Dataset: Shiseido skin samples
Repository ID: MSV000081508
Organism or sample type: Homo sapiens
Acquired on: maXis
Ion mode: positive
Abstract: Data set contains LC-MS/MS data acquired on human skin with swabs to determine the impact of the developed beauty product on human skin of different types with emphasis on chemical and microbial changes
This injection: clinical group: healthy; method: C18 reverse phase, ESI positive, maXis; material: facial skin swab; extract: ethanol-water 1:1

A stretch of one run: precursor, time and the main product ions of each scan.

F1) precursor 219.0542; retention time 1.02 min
{209.069, 999}, {219.051, 662}, {133.040, 302}, {191.060, 256}, {160.963, 238}, {157.080, 230}
{207.047, 208}, {158.083, 187}, {194.939, 179}, {186.084, 168}, {192.061, 83}

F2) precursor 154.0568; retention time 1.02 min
{154.055, 999}, {118.096, 189}, {151.028, 138}, {125.005, 121}, {131.978, 119}, {144.013, 99}
{112.046, 85}, {117.939, 80}, {143.007, 80}, {115.005, 71}

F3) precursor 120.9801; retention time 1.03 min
{84.960, 999}, {120.979, 247}, {102.967, 190}, {97.028, 183}, {97.989, 181}, {91.026, 135}

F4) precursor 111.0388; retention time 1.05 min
{100.033, 999}, {97.028, 806}, {100.011, 772}, {88.020, 675}

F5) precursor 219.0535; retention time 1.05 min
{219.057, 999}, {197.126, 727}, {199.996, 651}, {161.054, 569}, {202.993, 519}, {189.041, 506}
{184.957, 480}, {209.070, 468}, {157.032, 455}, {83.022, 386}, {206.075, 354}, {197.070, 341}
{131.000, 164}

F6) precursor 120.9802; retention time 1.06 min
{84.959, 999}, {120.980, 473}, {97.026, 367}, {102.971, 120}, {91.078, 78}

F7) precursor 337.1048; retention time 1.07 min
{337.106, 999}, {177.053, 293}, {205.020, 244}, {139.045, 224}, {309.912, 185}, {291.126, 169}
{318.955, 166}, {230.139, 149}, {335.213, 111}, {310.366, 33}

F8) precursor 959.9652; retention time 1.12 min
{959.962, 999}, {157.087, 210}, {957.971, 168}, {958.017, 160}, {828.273, 154}, {386.672, 150}
{382.985, 143}, {740.212, 114}, {498.989, 108}, {790.668, 106}, {751.162, 104}, {519.087, 48}
{630.751, 39}, {804.871, 29}

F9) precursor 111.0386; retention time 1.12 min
{88.023, 999}, {87.009, 911}, {96.010, 754}

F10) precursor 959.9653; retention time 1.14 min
{959.965, 999}, {495.302, 236}, {696.552, 233}, {789.985, 133}, {958.002, 127}, {759.699, 48}

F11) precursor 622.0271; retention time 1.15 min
{622.032, 999}, {477.986, 141}, {248.933, 107}, {484.788, 94}, {454.922, 92}, {332.939, 87}
{274.926, 80}, {358.901, 79}, {547.520, 74}, {243.929, 67}, {359.400, 67}, {155.107, 62}
{250.973, 62}, {381.071, 62}

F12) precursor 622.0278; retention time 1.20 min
{622.030, 999}, {351.959, 112}, {553.927, 102}, {287.950, 95}, {475.999, 95}, {457.994, 91}
{520.846, 84}, {152.977, 81}, {606.761, 78}, {540.008, 77}, {546.411, 77}, {351.017, 75}
{608.097, 68}, {269.940, 65}

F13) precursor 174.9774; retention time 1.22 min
{154.057, 999}, {156.961, 756}, {173.074, 408}, {169.992, 348}, {125.005, 264}, {151.006, 239}
{157.969, 162}, {158.049, 88}, {152.992, 74}, {141.053, 46}

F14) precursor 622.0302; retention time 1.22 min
{622.030, 999}, {227.925, 165}, {475.999, 130}, {331.008, 111}, {485.365, 107}, {311.949, 98}
{479.797, 96}, {594.979, 93}, {245.936, 87}, {331.952, 79}, {392.982, 77}, {346.935, 76}
{393.970, 75}, {232.913, 73}

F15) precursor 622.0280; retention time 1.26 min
{622.028, 999}, {522.103, 162}, {571.779, 157}, {532.769, 148}, {306.334, 116}, {335.041, 113}
{172.967, 108}, {245.941, 108}, {351.969, 105}, {540.007, 104}, {287.943, 99}, {460.421, 98}
{353.013, 89}, {431.984, 84}

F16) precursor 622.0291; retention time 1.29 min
{622.030, 999}, {540.009, 290}, {397.948, 134}, {557.453, 127}, {292.921, 124}, {507.814, 124}
{442.963, 108}, {329.952, 105}, {434.964, 100}, {386.855, 95}, {321.212, 94}, {391.972, 94}
{203.997, 93}, {229.923, 93}

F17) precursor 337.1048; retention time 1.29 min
{337.103, 999}, {272.885, 291}, {262.839, 232}, {278.866, 166}, {129.066, 111}, {315.103, 55}
{301.148, 48}

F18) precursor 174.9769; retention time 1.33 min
{138.974, 999}, {154.054, 715}, {106.990, 561}, {146.031, 492}

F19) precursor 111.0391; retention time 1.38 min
{99.533, 999}, {98.511, 790}, {108.539, 397}, {90.528, 301}, {90.679, 88}, {90.655, 52}

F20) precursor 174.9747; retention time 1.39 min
{154.057, 999}, {156.973, 268}, {158.004, 195}, {106.992, 170}, {132.040, 144}, {160.988, 114}
{142.987, 40}

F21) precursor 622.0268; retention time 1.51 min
{622.029, 999}, {374.806, 195}, {540.019, 188}, {477.988, 153}, {270.940, 143}, {455.724, 141}
{476.000, 136}, {463.819, 124}, {604.256, 117}, {539.982, 113}, {482.885, 111}, {550.814, 108}
{447.878, 93}, {351.962, 91}

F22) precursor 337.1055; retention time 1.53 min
{337.102, 999}, {318.902, 448}, {83.084, 343}, {335.262, 257}, {300.904, 241}, {294.930, 224}
{234.952, 210}, {307.935, 210}, {292.105, 196}, {276.915, 188}, {249.100, 180}, {293.167, 149}
{319.902, 133}, {328.944, 119}

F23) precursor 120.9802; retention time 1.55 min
{84.960, 999}, {102.968, 589}, {120.978, 568}

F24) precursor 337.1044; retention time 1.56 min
{337.107, 999}, {238.880, 195}, {309.905, 154}, {274.893, 150}, {313.978, 142}, {239.855, 122}
{207.124, 109}, {234.953, 100}, {223.107, 98}, {308.894, 97}, {290.905, 95}

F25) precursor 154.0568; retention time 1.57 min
{154.056, 999}, {141.049, 170}, {123.041, 121}, {132.047, 85}, {136.074, 54}, {125.036, 52}
{125.017, 45}, {125.001, 33}, {106.990, 31}, {145.018, 27}, {133.039, 23}

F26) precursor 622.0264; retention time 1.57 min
{622.034, 999}, {428.842, 153}, {478.016, 127}, {554.881, 116}, {287.938, 113}, {245.942, 105}
{309.955, 98}, {371.843, 97}, {206.970, 93}, {498.468, 84}, {265.939, 83}, {540.009, 83}
{191.958, 82}, {457.975, 80}

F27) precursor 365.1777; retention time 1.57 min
{365.176, 999}, {346.939, 91}, {164.966, 90}, {345.198, 65}, {199.205, 64}, {234.147, 61}
{319.107, 59}, {161.019, 55}, {363.168, 54}, {183.097, 50}

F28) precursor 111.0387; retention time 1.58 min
{79.016, 999}, {100.033, 922}, {87.002, 859}, {109.038, 782}, {91.024, 734}, {97.028, 608}

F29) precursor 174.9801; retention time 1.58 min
{148.022, 999}, {156.962, 936}, {156.105, 799}, {159.098, 799}, {158.010, 610}, {154.120, 505}
{154.052, 378}

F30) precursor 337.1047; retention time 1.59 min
{337.100, 999}, {193.951, 255}, {282.992, 226}, {314.931, 203}, {319.276, 203}, {289.943, 198}
{255.891, 172}, {274.900, 169}, {133.991, 165}, {290.892, 134}, {113.133, 117}, {318.180, 112}
{310.129, 95}, {224.872, 45}

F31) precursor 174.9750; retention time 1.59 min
{174.977, 999}, {154.056, 793}, {106.992, 193}, {155.069, 177}, {125.007, 173}, {156.972, 145}
{156.963, 113}, {136.976, 104}, {158.009, 102}, {130.043, 93}, {154.149, 25}

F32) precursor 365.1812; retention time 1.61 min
{365.181, 999}, {260.948, 76}, {305.247, 66}, {193.900, 61}, {227.169, 60}, {345.088, 59}
{249.090, 57}, {286.892, 54}, {264.120, 52}, {273.039, 51}, {295.863, 46}, {303.091, 46}
{357.920, 29}, {294.263, 25}

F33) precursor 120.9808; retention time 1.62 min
{84.959, 999}, {120.983, 432}, {79.016, 145}, {97.026, 121}

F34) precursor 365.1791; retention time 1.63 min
{365.177, 999}, {287.887, 114}, {362.897, 97}, {183.939, 94}, {350.862, 83}, {161.095, 79}
{326.971, 59}, {310.713, 36}, {363.211, 34}, {131.971, 28}, {332.683, 23}, {332.036, 18}
{360.797, 18}, {331.739, 17}

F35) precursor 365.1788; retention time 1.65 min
{365.179, 999}, {239.972, 73}, {117.089, 68}, {200.076, 67}, {293.863, 61}, {249.119, 56}
{363.299, 48}, {330.902, 46}, {297.142, 44}, {297.046, 44}, {249.147, 41}, {303.078, 40}
{338.997, 26}, {346.989, 26}

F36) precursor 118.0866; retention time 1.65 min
{118.089, 999}, {115.504, 191}

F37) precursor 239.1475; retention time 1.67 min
{239.144, 999}, {223.113, 391}, {133.081, 383}, {193.050, 362}, {193.007, 350}, {89.056, 162}

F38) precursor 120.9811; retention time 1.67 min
{84.959, 999}, {120.981, 563}, {102.970, 235}

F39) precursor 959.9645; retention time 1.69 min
{959.973, 999}, {957.997, 214}, {790.658, 140}, {878.399, 121}, {958.136, 106}, {405.082, 99}
{607.713, 92}, {825.989, 84}, {940.994, 82}, {820.973, 71}, {612.676, 67}, {950.812, 66}
{570.580, 64}, {871.857, 40}

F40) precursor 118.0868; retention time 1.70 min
{118.085, 999}, {102.018, 162}, {101.116, 108}

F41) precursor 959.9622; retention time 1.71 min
{959.961, 999}, {771.036, 251}, {957.987, 213}, {854.618, 205}, {747.219, 194}, {790.015, 182}
{921.670, 133}

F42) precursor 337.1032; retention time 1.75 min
{335.171, 999}, {273.132, 196}, {277.150, 194}, {281.896, 188}, {258.951, 175}, {241.055, 169}
{321.103, 155}, {318.208, 146}, {240.889, 142}, {210.093, 127}, {151.099, 125}, {256.879, 115}
{320.916, 111}, {219.113, 106}

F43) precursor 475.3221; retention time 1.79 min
{249.159, 999}, {250.163, 146}, {428.828, 105}, {392.834, 102}, {323.095, 101}, {314.843, 88}
{419.794, 86}, {234.981, 85}, {405.895, 80}, {472.860, 80}, {339.048, 73}, {385.781, 57}
{429.830, 47}, {252.262, 23}

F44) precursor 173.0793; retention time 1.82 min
{173.076, 999}, {163.962, 402}, {130.086, 374}, {155.145, 309}

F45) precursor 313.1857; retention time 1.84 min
{145.085, 999}, {225.134, 447}, {133.086, 437}, {258.911, 403}, {195.122, 335}, {119.071, 316}
{171.118, 304}, {101.059, 292}, {271.929, 292}, {195.104, 239}, {284.935, 239}, {251.144, 233}
{226.131, 230}, {149.062, 220}

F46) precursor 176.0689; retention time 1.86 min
{176.071, 999}, {89.059, 86}, {132.042, 75}, {158.980, 74}, {148.022, 71}, {145.017, 70}
{140.954, 69}, {154.053, 60}, {169.037, 59}, {170.981, 52}, {159.081, 46}, {138.962, 45}
{157.999, 33}, {154.135, 23}

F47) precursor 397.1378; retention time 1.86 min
{351.132, 999}, {352.141, 153}, {263.078, 131}, {307.110, 91}, {189.045, 69}, {281.098, 34}
{193.041, 32}, {308.107, 32}, {351.247, 26}, {277.101, 26}, {392.926, 24}, {305.096, 24}
{351.279, 23}, {369.399, 21}

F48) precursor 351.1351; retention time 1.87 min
{351.135, 999}, {307.103, 430}, {314.879, 350}, {298.906, 168}, {219.055, 162}, {151.112, 141}
{211.114, 136}, {291.959, 131}, {273.854, 118}, {247.040, 115}, {330.198, 113}, {349.075, 108}
{306.978, 89}, {307.004, 86}

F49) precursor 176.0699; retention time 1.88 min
{176.070, 999}, {154.056, 136}, {158.969, 80}, {132.048, 45}, {125.003, 38}, {155.059, 34}
{119.035, 33}, {143.116, 32}, {145.016, 27}, {140.958, 23}, {164.971, 19}, {158.000, 12}
{132.104, 5}

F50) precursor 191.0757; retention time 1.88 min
{191.078, 999}, {162.007, 390}, {174.973, 346}, {125.985, 218}, {114.032, 182}, {143.996, 150}
{156.000, 114}, {145.020, 112}, {130.999, 102}

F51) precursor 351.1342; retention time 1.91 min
{351.137, 999}, {163.043, 177}, {300.873, 132}, {315.197, 130}, {196.917, 124}, {333.880, 120}
{265.034, 112}, {263.075, 109}, {139.041, 106}, {327.173, 95}, {274.939, 92}, {332.165, 53}

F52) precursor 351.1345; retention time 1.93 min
{351.136, 999}, {237.062, 202}, {219.058, 140}, {349.194, 132}, {263.083, 113}, {343.351, 106}
{171.036, 103}, {281.090, 103}, {308.073, 99}, {277.899, 92}, {349.127, 86}, {157.019, 85}
{297.875, 82}, {189.049, 71}

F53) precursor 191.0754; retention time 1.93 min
{191.076, 999}, {160.054, 321}, {174.970, 74}, {162.008, 55}, {175.982, 14}

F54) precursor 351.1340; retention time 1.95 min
{351.138, 999}, {214.983, 249}, {263.088, 231}, {313.882, 222}, {269.095, 206}, {241.925, 198}
{334.127, 189}, {245.063, 171}, {209.064, 167}, {207.173, 154}, {349.200, 154}, {220.054, 142}
{349.137, 142}, {237.067, 140}

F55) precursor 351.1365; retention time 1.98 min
{351.134, 999}, {175.029, 251}, {330.889, 149}, {219.051, 145}, {176.066, 139}, {333.030, 139}
{307.113, 126}, {281.091, 113}, {323.874, 105}, {163.038, 104}, {207.048, 102}, {301.116, 97}
{332.387, 97}, {321.933, 92}

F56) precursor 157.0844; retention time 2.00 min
{157.083, 999}, {138.961, 284}, {141.092, 238}, {84.962, 214}, {102.969, 193}, {139.001, 148}
{143.008, 106}, {154.991, 78}, {154.914, 72}, {154.881, 48}

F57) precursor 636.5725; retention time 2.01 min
{176.071, 999}, {351.128, 114}, {458.473, 99}, {533.053, 92}, {163.114, 87}, {481.108, 76}
{498.142, 75}, {351.182, 74}, {346.403, 72}, {509.789, 72}, {349.740, 66}, {342.857, 62}
{363.090, 58}, {446.505, 58}

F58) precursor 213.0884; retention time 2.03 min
{213.089, 999}, {107.049, 125}, {139.040, 124}, {109.107, 116}, {154.122, 95}, {185.007, 95}
{194.936, 92}, {170.965, 85}, {198.022, 82}, {201.040, 80}, {176.980, 75}, {206.986, 74}
{113.027, 69}, {179.000, 37}

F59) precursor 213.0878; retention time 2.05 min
{213.090, 999}, {191.074, 697}, {175.025, 243}, {169.066, 241}, {85.012, 226}, {148.053, 206}
{160.055, 201}, {209.015, 196}, {177.122, 135}, {170.958, 133}, {194.991, 124}, {177.058, 108}
{139.040, 103}, {187.031, 103}

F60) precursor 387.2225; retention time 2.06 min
{387.225, 999}, {351.125, 363}, {289.097, 218}, {163.047, 166}, {371.850, 139}, {383.058, 137}
{101.064, 136}, {320.061, 133}, {219.132, 131}, {332.896, 122}, {219.050, 119}, {163.093, 112}
{370.968, 110}, {145.075, 106}

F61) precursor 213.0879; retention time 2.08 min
{213.088, 999}, {191.075, 146}, {192.044, 60}, {137.037, 50}, {139.038, 49}, {150.032, 46}
{193.950, 46}, {175.033, 40}, {151.034, 39}, {197.009, 33}, {141.049, 32}, {179.005, 31}
{182.068, 24}, {138.044, 20}

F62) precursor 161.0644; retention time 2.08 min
{161.063, 999}, {139.051, 934}, {143.995, 753}, {131.972, 373}, {125.988, 369}, {102.969, 286}
{108.956, 271}, {88.931, 261}, {97.988, 239}, {100.991, 221}, {84.961, 199}, {97.025, 145}

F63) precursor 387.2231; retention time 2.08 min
{387.223, 999}, {351.137, 634}, {359.253, 203}, {101.060, 137}, {365.021, 136}, {185.018, 130}
{350.891, 125}, {371.230, 125}, {385.292, 123}, {237.028, 116}, {163.098, 110}, {226.032, 96}
{133.095, 93}, {101.077, 92}

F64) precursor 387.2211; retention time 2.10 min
{387.223, 999}, {351.138, 239}, {207.122, 225}, {101.062, 180}, {133.090, 151}, {329.037, 114}
{191.074, 106}, {281.163, 102}, {313.187, 95}, {227.016, 94}, {171.098, 93}, {269.159, 89}
{232.154, 84}, {325.195, 82}

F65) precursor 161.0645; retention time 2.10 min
{161.064, 999}, {125.985, 411}, {139.056, 327}, {141.960, 276}, {143.997, 233}, {84.960, 227}
{113.959, 227}, {143.067, 192}, {102.971, 184}, {131.972, 156}, {132.099, 125}

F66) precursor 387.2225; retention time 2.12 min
{387.227, 999}, {351.131, 167}, {163.100, 121}, {219.125, 114}, {314.859, 88}, {145.084, 83}
{252.165, 83}, {101.079, 78}, {213.088, 70}, {311.910, 68}, {207.123, 65}, {314.813, 64}
{191.077, 62}, {328.907, 60}

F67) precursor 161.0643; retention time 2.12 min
{161.066, 999}, {139.053, 229}, {146.051, 102}, {143.999, 101}, {125.095, 90}, {141.953, 90}
{97.991, 89}, {148.054, 88}, {150.022, 88}, {126.041, 78}, {141.967, 76}, {97.967, 67}
{84.970, 64}, {159.085, 61}

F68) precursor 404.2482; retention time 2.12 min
{387.219, 999}, {388.227, 160}, {213.086, 150}, {313.200, 135}, {402.209, 135}, {273.125, 128}
{177.104, 125}, {163.099, 116}, {335.172, 110}, {249.884, 106}, {218.992, 101}, {360.159, 101}
{388.895, 98}, {268.889, 92}

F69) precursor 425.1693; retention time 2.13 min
{425.164, 999}, {381.144, 396}, {423.213, 259}, {406.064, 236}, {267.857, 231}, {349.398, 229}
{253.016, 215}, {345.922, 202}, {397.863, 199}, {263.081, 190}, {333.073, 176}, {423.063, 160}
{189.040, 154}, {385.231, 149}

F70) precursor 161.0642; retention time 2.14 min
{161.064, 999}, {139.053, 190}, {143.996, 158}, {131.974, 75}, {138.986, 74}, {97.967, 73}
{113.961, 65}, {126.049, 23}

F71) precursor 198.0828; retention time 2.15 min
{198.083, 999}, {154.059, 190}, {176.071, 188}, {145.017, 46}, {141.048, 31}, {176.017, 30}
{158.006, 28}, {174.982, 21}, {175.059, 21}, {139.076, 20}, {179.103, 20}, {175.033, 18}
{181.032, 17}, {173.018, 16}

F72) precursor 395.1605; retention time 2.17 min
{395.160, 999}, {263.079, 222}, {351.127, 221}, {307.098, 213}, {393.178, 123}, {234.061, 110}
{225.063, 107}, {356.127, 102}, {101.056, 99}, {271.091, 89}, {217.040, 85}, {133.081, 79}
{347.014, 77}, {197.084, 73}

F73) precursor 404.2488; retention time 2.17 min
{387.221, 999}, {101.061, 148}, {202.105, 120}, {388.233, 117}, {393.937, 93}, {89.057, 88}
{343.119, 88}, {248.945, 84}, {189.117, 76}, {347.086, 76}, {389.219, 76}, {331.226, 75}
{243.079, 73}, {248.990, 73}

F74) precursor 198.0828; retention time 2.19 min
{198.083, 999}, {176.071, 158}, {154.057, 73}, {167.067, 23}, {193.037, 20}, {163.028, 16}
{189.044, 15}, {175.029, 15}, {189.081, 15}, {123.038, 14}, {176.029, 11}, {132.046, 11}
{139.055, 11}, {145.051, 10}

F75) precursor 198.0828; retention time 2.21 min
{198.084, 999}, {176.070, 233}, {154.057, 73}, {167.066, 40}, {189.046, 22}, {145.052, 20}
{145.020, 16}, {139.049, 11}, {119.037, 11}, {110.030, 10}, {177.077, 10}, {135.052, 9}
{175.030, 9}, {141.053, 8}

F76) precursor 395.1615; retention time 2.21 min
{395.165, 999}, {351.137, 108}, {335.146, 43}, {307.118, 40}, {233.066, 38}, {393.170, 38}
{393.210, 33}, {339.855, 32}, {207.053, 29}, {276.969, 28}, {333.123, 27}, {353.140, 25}
{377.379, 25}, {289.093, 18}

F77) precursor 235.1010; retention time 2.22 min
{235.103, 999}, {213.088, 170}, {204.082, 71}, {216.939, 49}, {160.054, 39}, {219.059, 39}
{145.018, 37}, {205.042, 34}, {113.989, 32}, {145.047, 30}, {190.049, 29}, {202.917, 19}
{224.057, 19}, {146.019, 16}

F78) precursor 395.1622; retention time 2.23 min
{395.164, 999}, {307.108, 105}, {388.239, 98}, {201.047, 97}, {281.099, 76}, {393.171, 70}
{115.089, 68}, {249.062, 66}, {348.913, 64}, {181.037, 61}, {297.061, 55}, {101.061, 53}
{95.086, 51}, {167.115, 51}

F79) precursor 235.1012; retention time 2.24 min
{235.102, 999}, {213.086, 223}, {191.075, 148}, {204.080, 137}, {119.033, 49}, {100.993, 37}
{119.000, 37}, {189.035, 37}, {211.048, 36}, {163.009, 36}, {175.030, 34}, {152.074, 33}
{216.942, 32}, {227.863, 32}

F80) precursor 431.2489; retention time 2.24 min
{431.253, 999}, {395.168, 168}, {145.087, 122}, {101.060, 100}, {207.118, 90}, {133.088, 88}
{369.217, 80}, {269.157, 78}, {325.197, 68}, {177.113, 63}, {158.093, 61}, {396.164, 61}
{314.031, 52}, {181.121, 51}

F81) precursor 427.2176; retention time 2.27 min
{215.088, 999}, {260.126, 461}, {153.062, 412}, {174.081, 404}, {141.135, 400}, {341.065, 397}
{303.135, 381}, {103.074, 378}, {398.837, 351}, {304.151, 343}, {171.067, 336}, {133.089, 332}
{259.121, 305}, {229.106, 301}

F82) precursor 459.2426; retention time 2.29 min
{259.115, 999}, {215.091, 902}, {303.144, 868}, {427.220, 618}, {151.097, 539}, {195.121, 394}
{321.154, 332}, {153.056, 330}, {277.127, 307}, {216.093, 290}, {261.132, 289}, {129.056, 262}
{229.111, 250}, {197.083, 246}

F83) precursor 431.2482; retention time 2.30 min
{431.249, 999}, {133.085, 133}, {207.121, 100}, {101.059, 99}, {189.112, 89}, {145.087, 76}
{89.060, 61}, {99.043, 58}, {369.218, 55}, {269.162, 52}, {219.121, 51}, {277.064, 43}
{256.169, 40}, {269.004, 38}

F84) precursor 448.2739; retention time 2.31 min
{431.247, 999}, {432.254, 166}, {101.062, 113}, {433.257, 98}, {133.087, 97}, {145.084, 60}
{417.389, 60}, {299.113, 44}, {239.045, 43}, {99.984, 42}, {283.996, 39}, {189.113, 38}
{336.984, 38}, {391.190, 38}

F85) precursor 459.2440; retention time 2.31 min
{259.119, 999}, {277.124, 829}, {153.055, 581}, {303.142, 557}, {215.091, 492}, {97.029, 430}
{221.957, 405}, {427.216, 390}, {310.063, 362}, {125.067, 343}, {338.858, 325}, {177.116, 322}
{151.098, 306}, {302.149, 306}

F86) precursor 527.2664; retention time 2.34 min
{525.253, 999}, {527.265, 408}, {402.250, 19}, {525.376, 18}, {314.851, 16}, {428.793, 16}
{462.805, 15}, {481.209, 15}, {411.241, 14}, {219.052, 14}, {415.242, 13}, {408.801, 12}
{397.906, 12}, {421.199, 11}

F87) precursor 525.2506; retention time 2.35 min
{525.251, 999}, {249.097, 5}, {379.815, 5}, {319.034, 5}

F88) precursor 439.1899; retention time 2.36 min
{439.192, 999}, {437.199, 135}, {219.049, 94}, {311.876, 61}, {391.151, 58}, {115.039, 49}
{263.114, 47}, {311.133, 47}, {233.067, 46}, {334.160, 43}, {289.098, 41}, {377.156, 41}
{407.155, 41}, {171.150, 36}

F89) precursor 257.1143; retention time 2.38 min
{257.114, 999}, {235.104, 125}, {189.079, 45}, {226.092, 44}, {207.049, 33}, {219.053, 29}
{182.068, 27}, {198.084, 19}, {193.040, 17}, {204.087, 16}, {154.055, 15}, {191.071, 15}
{237.066, 14}, {159.031, 13}

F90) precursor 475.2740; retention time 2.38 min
{475.279, 999}, {145.084, 310}, {189.113, 139}, {431.248, 131}, {89.059, 124}, {251.155, 121}
{101.062, 99}, {177.113, 99}, {439.184, 93}, {133.089, 82}, {269.164, 79}, {313.187, 75}
{351.139, 71}, {427.224, 71}

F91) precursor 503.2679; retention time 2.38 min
{303.146, 999}, {259.120, 567}, {215.090, 399}, {471.243, 379}, {347.170, 343}, {153.054, 330}
{241.107, 260}, {197.083, 243}, {195.120, 229}, {185.082, 212}, {348.170, 191}, {304.153, 181}
{472.252, 144}, {133.087, 134}
